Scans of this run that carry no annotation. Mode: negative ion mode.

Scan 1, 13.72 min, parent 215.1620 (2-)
mz_values = [219.100, 215.166, 197.118, 195.007, 194.987, 182.859, 175.000, 167.008, 166.992, 159.042, 157.863, 153.127, 128.995, 126.880, 125.872, 122.893, 116.995, 60.589]
intensity_values = [187, 100, 111, 105, 553, 564, 46, 74, 356, 88, 291, 64, 109, 62, 999, 63, 75, 74]

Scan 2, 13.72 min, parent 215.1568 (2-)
mz_values = [225.209, 219.087, 197.117, 195.007, 194.988, 186.999, 182.859, 175.001, 167.009, 166.992, 159.043, 157.862, 153.128, 128.995, 126.880, 125.872, 116.995, 60.588]
intensity_values = [49, 184, 53, 123, 502, 50, 513, 59, 57, 288, 114, 275, 80, 153, 72, 999, 85, 57]

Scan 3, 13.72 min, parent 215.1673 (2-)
mz_values = [219.089, 215.167, 197.118, 195.006, 194.988, 182.859, 175.001, 171.103, 166.992, 159.043, 157.863, 153.128, 128.995, 126.880, 125.873, 116.995, 60.589, 59.013]
intensity_values = [186, 82, 78, 82, 479, 520, 64, 58, 249, 103, 205, 111, 151, 81, 999, 74, 47, 52]

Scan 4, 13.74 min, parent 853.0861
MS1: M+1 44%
mz_values = [853.089, 790.691, 705.780, 584.547, 530.511, 451.376, 218.148, 213.014]
intensity_values = [999, 144, 133, 144, 141, 128, 885, 234]

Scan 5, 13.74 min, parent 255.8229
mz_values = [219.845]
intensity_values = [999]

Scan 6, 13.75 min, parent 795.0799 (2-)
mz_values = [795.075, 702.121, 635.841, 277.385, 194.444, 135.497, 116.200, 96.806, 66.635, 66.612, 63.343, 60.943]
intensity_values = [999, 496, 344, 270, 237, 256, 239, 233, 259, 276, 236, 577]

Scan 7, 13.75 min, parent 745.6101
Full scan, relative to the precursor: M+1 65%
mz_values = [702.116, 528.010, 358.901, 317.943, 281.248, 111.847, 60.942, 60.939]
intensity_values = [804, 470, 407, 410, 999, 371, 708, 551]

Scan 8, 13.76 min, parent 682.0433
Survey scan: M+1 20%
mz_values = [682.044, 650.052, 453.033, 239.010, 218.970, 213.014, 143.011]
intensity_values = [485, 89, 999, 74, 164, 344, 201]

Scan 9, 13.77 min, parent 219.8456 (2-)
mz_values = [219.846, 202.888, 201.879, 201.835, 184.876, 166.866, 160.842, 129.866]
intensity_values = [999, 14, 9, 27, 14, 7, 70, 7]

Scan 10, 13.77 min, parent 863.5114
mz_values = [213.015, 60.943]
intensity_values = [999, 693]

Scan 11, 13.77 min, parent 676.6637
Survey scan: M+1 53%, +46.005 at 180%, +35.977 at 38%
mz_values = [676.669, 423.930, 420.423, 394.404, 377.380, 237.222, 166.882, 78.073, 60.950, 60.947]
intensity_values = [460, 158, 999, 176, 406, 308, 133, 140, 347, 128]

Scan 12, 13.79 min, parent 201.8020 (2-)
mz_values = [201.802, 166.833, 164.836, 159.893]
intensity_values = [803, 308, 999, 69]

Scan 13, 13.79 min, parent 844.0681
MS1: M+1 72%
mz_values = [844.072, 663.772, 239.233, 218.914, 77.038]
intensity_values = [238, 213, 193, 999, 212]

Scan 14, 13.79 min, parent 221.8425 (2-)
mz_values = [221.843, 219.846, 204.884, 203.877, 203.832, 201.879, 186.872, 184.877, 176.837, 162.839, 160.842, 154.992, 141.868, 121.029, 118.899, 99.925, 60.943]
intensity_values = [999, 9, 14, 9, 27, 6, 9, 5, 71, 98, 6, 7, 7, 10, 9, 6, 8]

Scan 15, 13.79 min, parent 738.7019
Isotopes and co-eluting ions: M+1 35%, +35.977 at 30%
mz_values = [738.698, 670.122, 552.183, 516.022, 337.347, 271.073, 215.966, 215.941, 182.861, 86.040]
intensity_values = [419, 125, 132, 141, 189, 143, 999, 265, 127, 109]

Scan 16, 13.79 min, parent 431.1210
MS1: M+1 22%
mz_values = [431.117, 411.003, 390.996, 370.994, 350.991, 231.075, 231.010, 215.959, 215.933, 199.038, 173.058, 171.055, 143.049, 57.008]
intensity_values = [177, 179, 136, 66, 40, 999, 53, 217, 131, 740, 420, 53, 57, 43]

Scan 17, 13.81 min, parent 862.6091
mz_values = [709.554, 709.426, 213.014, 149.191, 60.951]
intensity_values = [999, 710, 824, 440, 959]

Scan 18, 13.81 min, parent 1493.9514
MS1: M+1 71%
mz_values = [948.025, 638.434, 281.247, 279.235, 277.217, 157.919, 152.995]
intensity_values = [194, 207, 398, 910, 999, 168, 844]

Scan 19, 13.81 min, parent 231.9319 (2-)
mz_values = [218.924, 218.644, 187.942, 186.934, 175.942, 157.931, 144.923, 143.952, 142.944, 129.936, 127.869, 116.928, 115.920, 113.941, 100.933, 99.925, 85.946, 84.938]
intensity_values = [114, 86, 607, 517, 999, 128, 263, 470, 370, 302, 269, 491, 573, 109, 364, 864, 87, 245]

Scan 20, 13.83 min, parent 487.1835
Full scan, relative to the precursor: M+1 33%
mz_values = [487.184, 466.995, 301.117, 259.107, 215.765, 173.058, 85.040, 73.040]
intensity_values = [600, 44, 47, 999, 313, 96, 73, 700]

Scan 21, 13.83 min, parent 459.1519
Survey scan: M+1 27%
mz_values = [459.153, 245.091, 219.080]
intensity_values = [312, 999, 72]

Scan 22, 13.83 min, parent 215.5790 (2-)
mz_values = [219.098, 219.072, 197.119, 195.005, 194.987, 182.860, 170.870, 166.992, 157.863, 153.128, 128.995, 127.870, 126.881, 125.872, 61.987, 60.590]
intensity_values = [106, 59, 46, 54, 237, 167, 42, 167, 258, 71, 61, 42, 65, 999, 74, 50]

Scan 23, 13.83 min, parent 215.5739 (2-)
mz_values = [197.118, 195.005, 194.988, 182.861, 167.009, 166.993, 159.042, 157.862, 153.128, 128.995, 126.880, 125.873, 116.995, 61.987, 60.944]
intensity_values = [70, 54, 270, 157, 43, 169, 68, 265, 50, 72, 86, 999, 63, 54, 91]

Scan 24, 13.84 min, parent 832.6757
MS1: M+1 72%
mz_values = [832.673, 817.652, 701.502, 578.503, 281.250, 176.084, 112.892, 62.970, 60.942, 60.939]
intensity_values = [340, 999, 284, 196, 293, 143, 144, 138, 187, 253]

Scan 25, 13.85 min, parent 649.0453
mz_values = [649.046, 629.038, 580.050, 521.021, 435.023, 434.029, 387.025, 367.020, 347.013, 255.303, 213.014, 141.189, 60.951, 60.947]
intensity_values = [999, 30, 23, 11, 133, 11, 13, 15, 20, 7, 15, 6, 6, 19]

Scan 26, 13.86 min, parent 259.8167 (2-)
mz_values = [223.839, 221.842]
intensity_values = [675, 999]

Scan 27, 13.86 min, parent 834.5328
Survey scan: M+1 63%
mz_values = [712.327, 701.705, 641.053, 419.257, 358.178, 291.011, 283.265, 152.995, 139.186, 78.958, 60.942, 60.939]
intensity_values = [115, 243, 148, 175, 110, 139, 999, 618, 116, 367, 243, 203]

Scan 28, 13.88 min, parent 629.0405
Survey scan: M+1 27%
mz_values = [629.040, 609.038, 501.014, 427.430, 404.765, 219.007, 61.901]
intensity_values = [999, 32, 19, 13, 15, 49, 12]

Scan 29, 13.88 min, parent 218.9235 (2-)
mz_values = [202.887, 201.879, 201.835, 199.000, 198.981, 190.992, 184.877, 178.992, 175.038, 174.990, 172.883, 170.987, 160.842, 158.892, 154.992, 132.990, 61.987, 60.589]
intensity_values = [243, 160, 488, 563, 424, 295, 149, 395, 193, 822, 141, 302, 999, 169, 152, 167, 251, 127]

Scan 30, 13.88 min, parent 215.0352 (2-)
mz_values = [219.092, 215.033, 195.007, 194.987, 182.859, 171.103, 166.992, 159.043, 157.862, 153.128, 128.995, 127.870, 125.873, 122.894, 116.995, 101.673, 60.590, 59.224]
intensity_values = [248, 110, 192, 756, 564, 76, 431, 135, 265, 150, 264, 78, 999, 115, 106, 64, 86, 65]

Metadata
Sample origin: Danio rerio
Instrument: Thermo Q Exactive HF-X Orbitrap
Preparation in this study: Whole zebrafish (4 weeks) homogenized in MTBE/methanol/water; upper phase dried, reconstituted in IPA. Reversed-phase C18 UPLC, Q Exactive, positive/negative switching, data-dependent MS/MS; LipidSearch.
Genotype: tango2 mutant
Material: muscle
Method: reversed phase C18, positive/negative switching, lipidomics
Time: 4 weeks
This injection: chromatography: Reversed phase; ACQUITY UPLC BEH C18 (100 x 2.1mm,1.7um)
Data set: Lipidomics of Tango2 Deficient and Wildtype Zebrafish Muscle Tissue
